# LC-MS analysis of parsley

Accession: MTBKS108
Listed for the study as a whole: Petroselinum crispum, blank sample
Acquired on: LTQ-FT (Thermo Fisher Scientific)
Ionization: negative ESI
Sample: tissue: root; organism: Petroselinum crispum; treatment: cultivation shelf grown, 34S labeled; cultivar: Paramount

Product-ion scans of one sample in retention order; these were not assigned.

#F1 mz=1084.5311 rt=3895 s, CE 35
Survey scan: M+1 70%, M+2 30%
#m/z	Int.
434.3188	17
506.3356	30
590.5308	19
615.6459	21
629.1927	22
677.2964	21
680.2781	19
759.4985	9
842.3594	100
1000.6543	29
1032.2482	10
1040.5154	19
1048.5879	65
1054.5073	20

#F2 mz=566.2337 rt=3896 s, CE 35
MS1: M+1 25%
#m/z	Int.
179.1164	9
210.2289	6
254.1618	24
272.1483	35
290.1827	10
306.1172	41
308.2075	100
437.1381	5
447.1111	4
470.3873	13
522.3292	16
529.9573	5
547.7479	4
548.4440	14

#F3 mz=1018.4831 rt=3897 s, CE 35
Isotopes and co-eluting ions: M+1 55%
#m/z	Int.
421.9321	22
578.3594	18
635.5322	35
854.2080	44
938.3285	17
956.7402	31
982.4192	16
995.1838	100
1001.1661	26

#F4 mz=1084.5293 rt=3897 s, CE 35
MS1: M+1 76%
#m/z	Int.
592.1108	10
771.9002	8
795.6244	9
824.4459	33
842.1649	100
842.7709	6
890.5332	11
938.5104	11
968.7310	5
1022.6609	6
1040.4309	11
1054.2688	17
1056.7556	22
1066.3395	8

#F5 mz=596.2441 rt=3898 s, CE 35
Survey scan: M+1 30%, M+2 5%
#m/z	Int.
210.0847	4
254.0071	15
255.0080	7
272.1084	67
273.1238	12
291.1271	3
323.1475	100
324.2939	55
358.3529	4
467.1676	4
468.2407	2
553.4587	3
578.1319	17
579.2554	16

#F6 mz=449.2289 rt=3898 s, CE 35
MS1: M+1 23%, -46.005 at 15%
#m/z	Int.
133.8890	5
159.9627	17
201.0739	7
245.1917	35
277.2594	6
321.1397	100
361.2607	5
373.2230	7
387.3367	21
403.2915	5
405.3040	6
414.3483	4
417.3372	14
431.1750	17

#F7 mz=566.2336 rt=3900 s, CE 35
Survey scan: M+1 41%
#m/z	Int.
179.1526	5
254.1357	30
272.1811	30
290.1142	3
293.3674	3
306.0981	39
308.1757	100
437.1412	3
469.8755	10
520.9153	6
521.7006	3
522.4650	10
547.6844	3
548.4424	9

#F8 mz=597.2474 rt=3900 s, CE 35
#m/z	Int.
178.8779	4
254.1249	13
255.2685	6
272.0992	64
273.0964	13
291.1560	8
292.1589	3
323.2326	100
324.2537	59
467.0022	3
468.1995	3
566.0124	3
578.2562	16
579.2097	13

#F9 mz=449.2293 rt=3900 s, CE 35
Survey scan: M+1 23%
#m/z	Int.
159.9388	7
201.1320	7
245.1080	42
270.1873	4
277.1675	9
279.2748	5
280.3146	10
321.2719	100
372.1623	5
375.0797	3
387.3684	9
403.3242	10
417.4445	4
431.2635	20

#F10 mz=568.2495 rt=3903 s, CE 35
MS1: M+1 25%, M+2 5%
#m/z	Int.
179.1247	3
254.1418	6
272.0789	7
290.1090	5
308.1558	100
523.4316	3
524.4045	8
550.0778	4

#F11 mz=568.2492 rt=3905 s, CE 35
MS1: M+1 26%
#m/z	Int.
179.1085	2
254.0245	7
272.1151	5
290.0739	5
308.0789	100
523.3022	2
524.3723	5
550.3369	2

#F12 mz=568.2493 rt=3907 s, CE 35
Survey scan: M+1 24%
#m/z	Int.
179.0965	2
254.1519	8
272.1848	8
290.0832	5
308.1110	100
524.3205	3

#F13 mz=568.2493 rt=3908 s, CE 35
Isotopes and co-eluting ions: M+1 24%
#m/z	Int.
254.0774	9
255.1899	4
272.1725	7
273.1775	4
290.0095	4
291.0960	2
308.0803	100
309.1035	53
383.4036	3
525.0455	3
551.2283	4

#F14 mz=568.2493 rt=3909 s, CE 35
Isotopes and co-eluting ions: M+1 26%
#m/z	Int.
179.1061	3
254.1164	6
255.1004	3
272.1698	7
273.0809	3
290.1245	5
308.0723	100
309.1925	51
383.3661	2
525.1968	3
551.4391	3

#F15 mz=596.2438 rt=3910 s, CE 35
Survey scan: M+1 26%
#m/z	Int.
178.9592	3
209.9355	3
211.1069	3
254.1346	18
255.2275	4
272.1354	57
273.1572	13
323.2324	100
324.2722	45
467.3071	8
468.2142	4
578.1214	14
579.1182	11

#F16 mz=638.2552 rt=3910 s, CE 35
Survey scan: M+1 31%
#m/z	Int.
526.3624	8
562.3871	29
588.3972	8
594.3099	2
606.3088	100
620.3817	6

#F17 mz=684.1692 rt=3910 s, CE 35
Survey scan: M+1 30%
#m/z	Int.
254.0711	6
272.0812	9
290.2562	6
308.0827	100
566.1360	3
602.3030	52
620.5195	2
637.6119	4
666.0450	16
667.9894	4

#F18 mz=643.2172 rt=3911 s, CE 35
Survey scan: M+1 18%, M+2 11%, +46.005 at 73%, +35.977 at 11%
#m/z	Int.
308.1477	2
490.7437	2
491.3497	100
599.2198	4

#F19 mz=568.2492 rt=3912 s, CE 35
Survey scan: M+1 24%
#m/z	Int.
254.2712	6
255.0890	4
272.1491	9
273.0107	5
290.3037	3
291.1996	3
308.0893	100
309.0993	61
383.3724	3
533.2248	2
551.5333	3

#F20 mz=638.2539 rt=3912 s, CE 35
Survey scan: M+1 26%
#m/z	Int.
315.1971	3
526.3725	5
562.4070	31
588.3922	9
594.3235	4
606.2819	100
620.2474	3

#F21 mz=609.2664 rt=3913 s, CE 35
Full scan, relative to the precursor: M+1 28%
#m/z	Int.
302.3653	6
342.3944	3
348.3614	4
390.1388	3
433.2693	3
459.0024	4
473.1544	9
515.3615	4
517.2668	22
528.4366	3
565.3057	6
577.2859	100
590.7830	3
599.8112	3

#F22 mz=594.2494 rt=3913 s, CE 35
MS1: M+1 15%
#m/z	Int.
210.1201	3
254.1022	16
272.0497	39
321.2441	100
418.2522	4
431.2438	5
465.2704	4
472.4153	4
531.4732	2
549.3810	3
550.3836	7
558.2986	3
576.0436	17

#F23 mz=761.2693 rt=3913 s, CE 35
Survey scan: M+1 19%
#m/z	Int.
359.2874	9
361.2161	21
362.0795	9
369.2316	15
405.2523	34
431.2219	13
439.1611	10
449.2081	70
483.2562	59
485.1580	30
609.3886	16
632.1218	13
717.1816	13
743.3357	100

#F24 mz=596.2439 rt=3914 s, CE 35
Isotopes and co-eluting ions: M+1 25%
#m/z	Int.
179.1284	3
210.1630	3
254.0439	13
272.1786	49
323.1920	100
467.2021	6
578.3152	9

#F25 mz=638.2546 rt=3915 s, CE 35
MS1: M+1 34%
#m/z	Int.
315.3099	3
526.3738	6
562.3669	30
588.2917	10
594.3111	3
606.2208	100
620.3513	4

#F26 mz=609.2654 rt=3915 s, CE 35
#m/z	Int.
302.2481	8
316.2449	4
388.1476	3
429.4858	3
441.3009	3
459.1895	7
471.4703	6
473.3489	15
491.4351	4
515.1437	7
517.2135	54
533.1580	9
565.6246	5
577.2529	100

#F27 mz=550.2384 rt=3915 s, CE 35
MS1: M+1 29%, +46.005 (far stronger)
#m/z	Int.
219.7826	3
254.1412	10
272.0935	4
364.3653	2
377.2785	2
421.3044	5
456.6773	3
457.3986	9
470.4446	6
475.2514	3
488.3940	4
506.2900	24
514.0330	6
532.3557	100

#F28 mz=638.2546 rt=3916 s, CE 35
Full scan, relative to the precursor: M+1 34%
#m/z	Int.
315.2884	4
316.2006	5
527.3890	9
545.3584	2
562.3380	7
563.4346	29
589.3347	8
595.2585	4
606.3447	21
607.2872	100
621.3636	5

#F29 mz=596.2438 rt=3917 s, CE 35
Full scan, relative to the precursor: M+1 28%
#m/z	Int.
179.0697	2
210.0874	3
254.1317	14
272.1180	44
323.2616	100
467.2501	6
578.2111	13

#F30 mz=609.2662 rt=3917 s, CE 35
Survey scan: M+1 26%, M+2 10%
#m/z	Int.
302.2447	13
316.3009	5
358.2593	4
390.3458	5
447.3335	6
459.4513	5
473.4780	6
491.2768	9
515.2713	6
517.2131	51
533.1754	9
565.2902	5
577.2919	100
591.2448	4

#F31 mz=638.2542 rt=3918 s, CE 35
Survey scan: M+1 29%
#m/z	Int.
315.2535	6
316.2493	3
527.3835	7
562.3155	9
563.3450	35
571.3120	2
588.3336	4
589.3209	9
594.1970	3
595.4111	4
606.2574	33
607.2522	100
621.2267	5

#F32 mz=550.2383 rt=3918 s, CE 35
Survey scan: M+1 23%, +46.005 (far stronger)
#m/z	Int.
219.9330	2
254.0259	5
272.2300	7
277.3345	3
348.2325	3
380.2206	3
421.3519	8
431.4208	3
457.2999	9
470.5054	2
488.4178	4
506.2747	24
514.2761	6
532.3151	100

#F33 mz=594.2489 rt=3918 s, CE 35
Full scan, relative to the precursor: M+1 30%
#m/z	Int.
202.8965	3
248.2826	3
254.1886	17
272.1778	55
299.9641	8
321.2480	100
488.4165	5
508.4645	4
534.5145	4
539.2920	3
540.8105	3
550.2963	8
565.3483	3
576.1614	19

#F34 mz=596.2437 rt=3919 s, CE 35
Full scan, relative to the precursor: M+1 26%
#m/z	Int.
179.0406	3
210.1403	3
254.1850	14
272.1335	47
323.1934	100
431.2169	2
467.2930	6
578.1695	15

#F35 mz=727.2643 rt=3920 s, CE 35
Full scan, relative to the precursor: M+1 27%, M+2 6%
#m/z	Int.
233.0771	20
277.1216	11
320.0347	26
369.2486	11
387.0579	14
413.2805	15
431.2470	45
449.3001	72
598.1584	16
647.3624	24
673.2746	11
683.2922	31
691.2488	68
709.4077	100

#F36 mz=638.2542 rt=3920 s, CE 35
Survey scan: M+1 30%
#m/z	Int.
308.2524	2
315.2772	11
316.2133	7
380.2016	2
526.4825	4
527.3989	7
562.3892	18
563.3180	41
588.4939	4
589.3595	10
595.4113	3
606.2774	56
607.2734	100
621.3112	9

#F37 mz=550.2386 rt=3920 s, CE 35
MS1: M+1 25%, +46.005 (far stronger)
#m/z	Int.
219.8569	4
254.1323	5
272.0934	7
277.1981	4
362.1759	4
380.2739	3
421.2549	10
426.3700	2
454.2878	5
457.2222	10
470.4401	3
506.2779	28
514.2849	8
532.3577	100

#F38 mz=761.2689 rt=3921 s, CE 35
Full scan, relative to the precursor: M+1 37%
#m/z	Int.
351.2672	14
359.2589	12
361.1192	26
369.2661	25
387.1752	17
405.1882	97
431.2147	14
439.1034	30
449.2968	89
482.9213	18
652.4637	13
717.3307	12
730.3622	12
743.2708	100

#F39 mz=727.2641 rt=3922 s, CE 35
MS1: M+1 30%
#m/z	Int.
233.1418	16
277.1786	23
320.1656	30
351.2325	16
369.3412	22
395.1730	17
405.2629	19
413.2531	17
431.1957	42
449.2596	100
683.4311	23
691.3066	64
708.6019	25
709.3867	68

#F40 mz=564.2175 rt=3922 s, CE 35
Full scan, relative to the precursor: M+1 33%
#m/z	Int.
254.2278	12
269.1971	48
270.1961	42
272.1635	14
290.1387	7
291.2962	6
306.0635	5
308.1641	100
342.2997	5
432.1909	8
444.3643	5
484.4238	12
520.3235	14
546.3166	18

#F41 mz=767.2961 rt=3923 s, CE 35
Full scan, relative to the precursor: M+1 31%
#m/z	Int.
256.1353	4
455.2330	4
473.1125	5
491.2490	6
509.3183	100
749.3780	2

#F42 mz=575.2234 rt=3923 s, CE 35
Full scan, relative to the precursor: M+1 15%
#m/z	Int.
284.1505	7
363.1498	8
369.2349	9
401.2275	100
409.3112	8
413.2639	9
431.2292	8
457.1434	7
503.0892	10
513.3538	12
515.4938	20
529.2957	7
530.9719	14
557.0103	23

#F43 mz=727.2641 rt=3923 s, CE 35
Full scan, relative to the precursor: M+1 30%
#m/z	Int.
233.0233	23
320.1351	25
351.2560	18
405.3271	28
413.2268	16
431.1811	52
449.1957	100
450.2347	18
598.2875	22
683.2881	20
691.2746	83
692.3799	36
709.2427	87
710.1006	37

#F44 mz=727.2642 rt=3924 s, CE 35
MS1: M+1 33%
#m/z	Int.
233.0258	16
320.1776	16
369.2524	21
405.2884	18
413.2051	23
431.2733	52
449.1826	100
475.2682	16
598.3719	17
647.3987	21
673.3309	16
683.3340	29
691.3218	78
709.4144	73

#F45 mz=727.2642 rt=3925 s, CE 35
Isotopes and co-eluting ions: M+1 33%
#m/z	Int.
233.0625	14
320.2626	26
369.3877	13
405.2585	24
413.1329	24
431.1907	35
449.2394	100
450.2148	15
598.2707	11
683.1787	21
691.3115	60
692.2304	35
709.2744	86
710.3030	18

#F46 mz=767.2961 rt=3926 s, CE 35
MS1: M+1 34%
#m/z	Int.
256.1610	4
473.2880	7
491.3111	10
509.1976	100

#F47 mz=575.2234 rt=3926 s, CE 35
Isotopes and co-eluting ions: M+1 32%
#m/z	Int.
401.1953	100
413.1550	11
429.1919	7
457.4238	11
479.1608	5
497.5663	10
507.8989	7
515.4117	6
529.3351	7
531.2670	9
532.7017	7
543.1273	7
545.3264	5
557.2573	30

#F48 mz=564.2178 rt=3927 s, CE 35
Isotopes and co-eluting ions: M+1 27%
#m/z	Int.
254.2715	9
269.1612	22
270.0557	24
272.1306	9
290.0538	3
291.1048	4
308.1585	100
402.2884	4
431.3995	4
432.3027	11
484.3771	4
510.3038	5
520.3602	6
546.4100	9

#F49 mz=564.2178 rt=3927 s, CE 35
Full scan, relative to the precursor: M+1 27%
#m/z	Int.
179.0146	11
210.0134	6
254.1790	43
272.2213	70
290.1255	4
293.1845	6
306.2015	15
308.1026	100
309.1173	6
323.9453	4
422.4293	4
437.4834	11
547.5369	7
548.3248	29

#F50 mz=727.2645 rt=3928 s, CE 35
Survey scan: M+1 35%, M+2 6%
#m/z	Int.
233.1036	25
320.2749	25
369.2816	30
405.1572	19
413.1848	33
431.1881	45
449.2447	91
450.1676	30
683.3753	30
684.4313	21
691.3405	84
692.3292	21
709.2555	100
710.2606	64

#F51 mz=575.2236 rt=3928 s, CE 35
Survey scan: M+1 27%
#m/z	Int.
283.9310	4
308.2536	5
353.4222	4
363.2969	5
401.2934	100
412.8694	10
457.0993	13
485.2408	5
513.3701	5
530.8790	10
531.5515	8
551.9631	4
557.2691	12
558.9760	5

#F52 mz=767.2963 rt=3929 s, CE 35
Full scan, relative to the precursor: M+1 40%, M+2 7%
#m/z	Int.
256.0981	2
455.3295	3
473.3026	6
491.2150	9
509.1913	100
749.1994	2

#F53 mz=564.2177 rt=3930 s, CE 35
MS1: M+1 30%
#m/z	Int.
178.9644	9
210.1493	10
254.1295	68
272.1588	100
293.3421	15
306.1949	10
308.0679	97
309.1474	20
310.1615	11
437.1758	12
470.3403	13
528.2324	5
547.4493	9
548.2775	45

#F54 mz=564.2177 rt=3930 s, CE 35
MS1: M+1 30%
#m/z	Int.
234.9922	7
254.0854	7
269.0513	9
271.0805	14
290.3452	6
308.1060	100
309.1233	41
467.3522	7
469.4435	26
485.2249	8
505.2135	11
521.3642	14
546.2708	15
547.1789	35

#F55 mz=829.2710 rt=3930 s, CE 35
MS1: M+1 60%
#m/z	Int.
697.3014	100

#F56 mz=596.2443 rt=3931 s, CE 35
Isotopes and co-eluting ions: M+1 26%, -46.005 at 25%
#m/z	Int.
178.9932	10
210.1564	12
254.1820	54
255.1273	12
272.0648	100
273.1182	19
323.2150	95
324.2850	55
467.3162	13
468.4543	7
553.4285	6
565.1662	5
578.3311	40
579.3607	16

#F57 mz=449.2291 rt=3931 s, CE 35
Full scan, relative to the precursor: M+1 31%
#m/z	Int.
133.9768	12
159.9811	29
201.1203	8
245.1006	90
277.1825	10
280.3311	15
281.1198	6
321.2223	100
372.2831	4
373.2972	6
387.1866	17
403.2147	9
417.2619	6
431.2760	7

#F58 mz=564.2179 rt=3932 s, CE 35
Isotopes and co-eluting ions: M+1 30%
#m/z	Int.
179.1056	14
210.1119	8
254.1592	66
272.1560	100
293.1575	10
306.0200	6
308.1404	54
309.1758	8
310.0851	7
437.2189	14
469.0975	6
470.3187	7
547.4869	12
548.3570	29

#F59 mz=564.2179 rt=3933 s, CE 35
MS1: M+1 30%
#m/z	Int.
253.9632	7
270.1736	7
271.1071	10
272.1116	16
273.1297	13
291.3267	10
308.0899	100
309.1614	84
469.4431	22
505.2485	12
521.3324	27
529.3159	7
547.3910	37
556.1965	7

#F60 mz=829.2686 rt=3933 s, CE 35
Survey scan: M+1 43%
#m/z	Int.
697.2221	100

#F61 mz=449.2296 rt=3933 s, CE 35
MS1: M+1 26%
#m/z	Int.
134.0325	14
159.9926	31
162.1183	7
228.1434	6
245.1058	100
277.1885	14
280.3001	9
304.1604	6
321.2208	93
355.2802	6
372.0565	10
373.4040	15
387.3474	16
431.2623	14

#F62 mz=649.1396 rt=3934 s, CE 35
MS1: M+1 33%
#m/z	Int.
285.1340	3
390.7059	4
397.1979	2
501.4173	4
513.2941	2
539.4880	11
553.3075	3
566.1489	2
589.6309	3
603.1678	13
605.2897	100
612.4478	3
631.2508	8
633.0724	2

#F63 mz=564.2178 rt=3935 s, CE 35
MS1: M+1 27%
#m/z	Int.
254.0343	8
270.1513	15
271.1372	12
272.0661	16
273.0116	10
308.1111	100
309.0448	53
469.3059	26
485.3454	11
505.1835	16
518.8266	9
521.3195	16
546.2766	14
547.2249	42

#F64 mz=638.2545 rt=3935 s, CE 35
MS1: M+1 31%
#m/z	Int.
254.0417	3
271.2829	4
272.2418	2
308.1566	18
315.2365	94
400.1454	2
482.8892	3
526.2480	2
562.3240	31
588.3560	10
594.2587	5
606.3102	100
620.1727	9

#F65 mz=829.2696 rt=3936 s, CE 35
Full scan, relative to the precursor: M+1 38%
#m/z	Int.
697.2711	100

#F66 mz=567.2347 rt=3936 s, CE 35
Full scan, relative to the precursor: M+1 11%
#m/z	Int.
178.9760	14
210.0294	14
254.1102	50
255.1052	15
272.1373	100
273.1635	24
293.2382	10
308.1187	16
309.2471	15
422.2077	7
438.4114	7
486.7292	7
548.2231	16
549.3898	39

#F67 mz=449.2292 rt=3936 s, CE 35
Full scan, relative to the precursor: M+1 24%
#m/z	Int.
133.9109	8
159.9539	36
201.0909	12
202.0660	6
245.1232	100
270.1740	11
277.1459	12
321.1934	75
355.0981	10
372.1747	16
373.3843	12
387.2730	8
405.1967	8
431.1933	10

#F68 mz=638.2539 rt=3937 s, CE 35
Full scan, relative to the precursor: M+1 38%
#m/z	Int.
308.1440	10
315.2808	100
380.1551	2
526.2737	2
562.3292	17
588.3093	2
594.3679	3
606.2851	47
620.1535	9

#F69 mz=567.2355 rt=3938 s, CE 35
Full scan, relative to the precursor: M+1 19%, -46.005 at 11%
#m/z	Int.
179.0724	10
210.2331	9
253.1705	9
254.1518	46
255.0400	25
272.2037	100
273.2557	32
308.2056	23
309.1859	22
437.4924	8
438.3857	21
523.2686	6
548.1320	9
549.3204	51

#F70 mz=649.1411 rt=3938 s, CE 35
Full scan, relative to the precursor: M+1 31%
#m/z	Int.
467.8065	3
502.6136	3
503.3159	3
509.9783	3
577.4414	2
602.3100	4
603.1781	5
605.3516	100
630.6001	11
631.5326	9

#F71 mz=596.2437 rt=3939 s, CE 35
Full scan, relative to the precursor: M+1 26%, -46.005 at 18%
#m/z	Int.
179.1615	12
210.0650	12
254.1740	63
255.1900	6
272.1690	100
273.1395	27
323.1775	40
324.2968	26
467.3627	5
521.3203	5
553.3145	6
576.5353	5
578.1683	35
579.3621	40

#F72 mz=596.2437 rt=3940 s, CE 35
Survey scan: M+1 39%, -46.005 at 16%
#m/z	Int.
167.0628	3
178.9933	11
210.0310	8
254.0618	58
272.1338	100
291.3316	3
323.1592	39
424.4830	2
467.2642	18
533.2407	6
551.4155	3
552.4509	6
577.7059	8
578.3326	37

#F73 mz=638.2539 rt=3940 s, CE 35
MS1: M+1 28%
#m/z	Int.
254.2544	2
271.2686	2
290.2051	2
308.0697	19
315.2996	100
562.3809	7
576.4211	4
588.3756	2
606.2936	21
620.3030	4

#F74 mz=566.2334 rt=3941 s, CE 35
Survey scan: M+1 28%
#m/z	Int.
179.0232	12
209.9853	16
253.9989	63
255.1990	23
272.1187	100
273.1878	29
293.2391	10
308.1183	7
309.2062	18
422.2817	12
437.1586	7
438.4288	7
548.2025	22
549.3030	28

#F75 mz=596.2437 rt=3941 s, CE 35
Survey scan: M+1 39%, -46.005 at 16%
#m/z	Int.
179.0766	10
209.9459	8
254.0291	75
255.1445	13
272.1043	100
273.1718	21
308.2798	6
323.0984	38
324.2140	13
467.3439	14
468.2274	9
553.3666	10
578.2521	26
579.3040	31

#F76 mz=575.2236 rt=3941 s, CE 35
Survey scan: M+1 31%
#m/z	Int.
294.1100	8
334.2552	7
372.0897	10
401.4648	58
402.3402	100
426.3773	9
446.7131	7
458.2582	17
531.4091	9
532.2979	23
540.1919	12
546.3113	8
558.1199	28
559.3859	16

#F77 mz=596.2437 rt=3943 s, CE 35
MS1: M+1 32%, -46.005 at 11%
#m/z	Int.
179.0671	13
209.9153	11
254.2191	61
263.1913	5
272.1180	100
291.3033	9
308.2847	6
323.2429	62
430.9278	4
467.2997	19
533.2452	4
551.5813	4
552.3973	9
578.2647	44

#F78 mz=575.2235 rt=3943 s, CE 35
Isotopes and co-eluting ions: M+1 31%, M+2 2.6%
#m/z	Int.
402.4009	100
414.2610	20
421.4286	6
428.3586	8
458.3521	8
460.4322	5
474.7759	11
483.4003	6
507.7554	6
530.2383	12
532.2154	12
540.2554	18
558.2812	35
561.9352	7

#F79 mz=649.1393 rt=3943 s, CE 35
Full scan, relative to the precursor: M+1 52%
#m/z	Int.
272.1678	10
323.0535	9
451.5132	7
473.4387	5
513.3537	5
514.8591	7
564.4454	6
568.2923	10
572.4576	5
587.3969	10
603.2050	17
605.2944	100
617.4233	6
631.4166	12

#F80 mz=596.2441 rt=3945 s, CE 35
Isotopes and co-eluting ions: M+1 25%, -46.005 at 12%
#m/z	Int.
178.9612	7
210.2539	6
254.1418	46
272.1986	100
308.0926	3
323.2278	47
463.2211	3
467.3308	8
533.2457	3
552.2966	10
556.3406	3
575.5620	3
577.6248	7
578.2960	46

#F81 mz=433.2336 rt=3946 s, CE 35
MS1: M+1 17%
#m/z	Int.
148.9909	13
218.1728	23
233.1952	27
243.1189	11
261.1696	100
287.2964	8
305.2633	11
306.2943	10
356.8526	10
371.3859	34
374.3166	10
387.1440	19
389.3339	14
414.9266	22

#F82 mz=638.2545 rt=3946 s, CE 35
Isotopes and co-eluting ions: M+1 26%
#m/z	Int.
287.3244	4
290.0692	4
291.2401	4
308.1548	11
309.1735	8
315.2149	100
316.2079	74
563.3077	3
594.1783	3
595.2876	5
606.2592	5
607.2112	4
621.0345	7
621.7913	3

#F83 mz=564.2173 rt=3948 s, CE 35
#m/z	Int.
254.1330	29
269.0711	80
270.0873	90
272.1872	26
291.2339	9
308.2724	36
432.2186	29
444.2491	9
484.4144	47
510.3710	19
520.1645	25
528.4159	16
546.1695	100
546.8582	9

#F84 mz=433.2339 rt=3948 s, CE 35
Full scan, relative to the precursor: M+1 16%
#m/z	Int.
149.0878	15
218.1587	30
233.2045	16
243.2107	11
261.1783	100
277.2394	15
305.0923	15
328.2987	19
356.3544	12
357.3315	42
371.2799	32
387.2979	18
389.3401	17
415.2050	13

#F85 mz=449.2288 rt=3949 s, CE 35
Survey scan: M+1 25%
#m/z	Int.
134.0071	33
160.0183	54
161.0666	26
245.0885	95
246.1161	100
271.2368	21
276.9998	15
321.1094	33
322.1340	41
356.1310	18
373.3781	31
388.3508	14
418.3813	22
432.3591	14

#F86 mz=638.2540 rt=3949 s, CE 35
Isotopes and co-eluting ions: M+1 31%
#m/z	Int.
254.2474	6
271.2497	5
287.2234	4
290.2736	7
308.1290	26
309.2417	5
315.2203	100
316.3648	86
531.0257	7
559.2952	6
593.7320	8
595.3423	9
607.2454	12
621.1652	33

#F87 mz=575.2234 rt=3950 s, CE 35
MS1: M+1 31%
#m/z	Int.
401.2241	100
439.2156	3
457.2335	14
479.2641	3
501.2729	3
529.3988	5
530.9532	5
531.6534	4
557.3575	6

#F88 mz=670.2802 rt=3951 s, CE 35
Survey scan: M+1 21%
#m/z	Int.
254.2151	12
272.0005	7
290.1964	6
308.1984	100
315.3023	17
575.3738	3
596.2660	2
620.3068	3
626.3332	3
638.2942	41
645.0922	3
651.2060	2

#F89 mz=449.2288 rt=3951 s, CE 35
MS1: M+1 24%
#m/z	Int.
134.0578	41
160.0200	66
161.0234	26
162.0310	16
202.0836	14
229.0844	13
245.1239	99
246.1362	100
321.2576	28
322.1628	45
373.2456	21
374.3276	19
388.2613	15
404.0956	14

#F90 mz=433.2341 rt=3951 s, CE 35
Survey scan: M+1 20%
#m/z	Int.
148.9291	14
218.1431	24
231.2165	12
243.2782	11
246.1717	12
261.2074	100
271.2408	12
288.3102	13
328.2680	23
357.3004	39
371.3885	28
387.1259	18
389.2655	26
415.2747	12

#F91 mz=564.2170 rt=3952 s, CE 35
#m/z	Int.
254.0233	21
269.1108	100
270.1807	99
272.0919	27
308.1071	32
430.8221	11
432.3020	34
435.2141	9
484.3165	32
510.3586	12
517.9267	10
520.3127	44
528.3366	16
546.3131	80
